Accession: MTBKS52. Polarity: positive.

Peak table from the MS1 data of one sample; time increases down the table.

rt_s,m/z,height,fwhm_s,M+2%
65,396.037,4.9e1,8,-
65,486.057,1.6e1,4,-
65,230.995,2.9e1,14,-
66,531.059,2.3e1,6,-
67,131.037,9.1e0,4,-
68,321.969,2.8e1,3,-
68,322.974,2.7e1,4,-
68,495.021,2.5e1,5,-
68,393.992,1.6e1,5,-
68,334.979,1.4e1,4,-
68,497.043,1.3e1,4,-
69,277.971,5.6e1,4,-
69,169.016,1.4e1,7,-
69,163.062,1.0e1,5,-
70,243.001,2.1e1,6,-
70,205.958,2.0e1,3,-
70,368.011,1.7e1,6,-
70,157.016,3.2e1,10,-
71,362.001,9.2e0,5,-
71,123.049,3.9e1,4,-
71,102.089,1.3e1,3,-
72,139.039,1.7e1,4,-
72,433.017,1.2e1,5,-
72,111.047,1.2e1,5,-
73,543.140,5.7e1,3,-
73,229.968,1.4e1,7,-
73,276.122,4.5e1,4,-
73,130.054,2.8e1,7,-
74,147.077,3.2e1,3,-
74,189.041,2.1e1,9,-
74,545.129,1.0e1,4,-
75,242.996,1.5e1,3,-
75,145.050,1.0e1,3,-
75,148.064,4.1e1,11,-
75,175.025,1.0e1,4,-
76,130.973,1.1e1,3,-
76,349.981,1.1e1,3,-
76,147.082,1.1e1,3,-
77,165.059,3.9e1,6,-
77,127.044,1.9e1,8,-
78,141.960,3.4e1,6,-
78,514.138,2.9e1,3,-
78,515.132,1.4e1,2,-
78,145.962,1.0e1,6,-
78,139.047,1.0e1,3,-
78,134.044,1.0e1,2,-
79,115.040,2.9e1,6,-
79,189.045,2.9e1,12,-
79,350.079,2.5e1,4,-
79,101.024,2.3e1,4,-
79,278.037,1.7e1,2,-
80,136.064,4.9e1,4,-
80,112.050,3.7e1,3,-
81,230.999,2.2e1,5,-
81,396.043,1.2e1,6,-
82,139.006,4.4e1,12,-
82,155.010,1.5e1,3,-
82,169.022,1.1e1,4,-
82,130.965,9.4e0,4,-
83,393.986,1.4e1,5,-
83,397.049,1.0e1,5,-
84,113.966,2.9e1,9,-
84,155.005,1.2e1,3,-
86,152.057,1.3e1,4,-
88,589.056,1.5e1,4,-
88,113.971,1.9e1,7,-
89,141.019,5.8e1,3,-
89,125.025,5.7e1,5,-
89,405.994,4.3e1,2,-
89,187.027,3.4e1,4,-
89,189.045,2.1e1,6,-
90,409.023,4.7e1,5,-
90,230.999,5.7e1,2,-
90,189.127,3.3e1,3,-
90,187.108,2.4e1,6,-
90,875.951,1.3e1,3,-
91,111.009,5.6e1,5,-
91,175.029,4.0e1,4,-
91,215.016,3.0e1,5,-
91,335.947,4.1e1,4,-
91,406.154,2.8e1,4,-
91,407.033,2.6e1,3,-
91,435.969,1.9e1,2,-
91,433.994,1.4e1,5,-
92,201.960,3.6e1,3,-
92,287.979,2.9e1,4,-
92,166.067,2.0e1,6,-
92,348.077,2.6e1,4,-
93,229.160,4.9e1,6,-
93,130.051,3.2e1,9,-
93,102.092,1.9e1,5,-
94,188.093,1.5e1,5,-
94,175.110,1.2e1,5,-
95,182.083,1.6e1,5,-
96,120.071,9.3e0,3,-
96,143.960,1.0e1,6,-
97,189.050,1.2e1,4,-
97,228.965,2.4e1,5,-
98,141.961,5.4e1,7,-
100,145.956,1.1e1,5,-
100,128.954,2.2e1,7,-
101,147.048,1.5e1,9,-
102,130.050,1.9e1,4,-
102,102.097,1.2e1,5,-
103,158.966,3.0e1,10,-
104,143.956,1.6e1,3,-
104,281.054,1.0e1,2,-
104,124.049,2.2e1,8,-
105,186.959,1.1e1,6,-
105,155.006,2.3e1,9,-
105,158.963,2.2e1,3,-
105,139.005,1.1e1,3,-
106,348.070,2.1e1,5,-
107,141.963,6.0e1,30,-
107,147.052,1.5e1,4,-
108,185.980,1.2e1,5,-
108,130.052,4.5e1,3,-
108,102.093,1.9e1,5,-
109,696.093,3.0e1,3,-
109,106.053,9.7e0,2,-
110,115.044,1.0e1,5,-
111,416.027,2.6e1,2,-
111,145.964,1.0e1,5,-
111,524.198,3.3e1,4,-
112,113.967,4.9e1,32,-
112,205.121,2.3e1,4,-
112,290.985,2.4e1,3,-
113,130.054,4.4e1,3,-
113,666.080,3.5e1,2,-
113,538.145,2.6e1,5,-
113,298.568,2.5e1,4,-
113,289.976,4.8e1,4,-
114,219.139,3.3e1,5,-
114,152.059,3.2e1,4,-
114,242.154,9.3e0,5,-
115,169.018,3.3e1,9,-
116,233.156,2.2e1,4,-
116,130.967,1.5e1,9,-
117,260.168,4.1e1,3,-
118,247.132,2.4e1,5,-
119,219.137,4.1e1,3,-
119,121.067,1.7e1,5,-
119,130.971,1.7e1,5,-
120,185.985,1.1e1,4,-
120,186.971,9.7e0,7,-
121,155.002,1.8e1,8,-
121,193.134,1.7e1,6,-
121,104.108,1.1e1,4,-
122,116.074,3.5e1,5,-
122,276.163,1.3e1,5,-
122,334.181,1.2e1,4,-
122,258.147,3.7e1,3,-
122,370.186,1.4e1,4,-
124,158.967,3.2e1,6,-
126,155.007,2.2e1,4,-
127,102.093,2.3e1,5,-
127,186.953,1.8e1,3,-
128,128.951,1.9e1,4,-
128,307.078,1.9e1,6,-
129,230.168,1.9e1,5,-
129,158.007,1.5e1,7,-
129,151.042,1.2e1,5,-
130,123.047,1.2e1,6,-
130,375.202,1.0e1,3,-
131,145.056,1.3e1,3,-
132,130.967,2.7e1,3,-
132,114.971,1.5e1,4,-
133,128.955,2.8e1,10,-
133,111.023,1.2e1,7,-
134,574.127,2.0e1,5,-
135,358.213,2.4e1,3,-
136,160.080,5.2e1,4,-
136,296.130,2.9e1,3,-
136,151.101,1.7e1,5,-
136,307.068,1.4e1,4,-
136,139.039,1.3e1,3,-
138,102.093,2.2e1,12,-
138,356.023,1.9e1,4,-
139,155.006,2.1e1,15,-
139,388.224,3.2e1,5,-
140,130.970,2.2e1,6,-
140,331.205,1.9e1,5,-
141,345.226,1.5e1,4,-
141,354.015,1.3e1,3,-
141,348.199,1.2e1,5,-
142,128.959,2.5e1,6,-
142,120.083,9.1e0,3,-
144,182.965,9.6e0,3,-
145,328.203,3.4e1,3,-
145,305.124,3.3e1,3,-
145,155.002,1.8e1,7,-
145,376.183,1.2e1,4,-
146,121.090,2.3e1,3,-
147,113.965,4.1e1,5,-
147,130.970,2.7e1,6,-
147,115.972,1.3e1,3,-
147,158.965,5.5e1,23,-
147,173.132,9.1e0,3,-
148,432.259,1.3e1,3,-
149,158.007,1.6e1,6,-
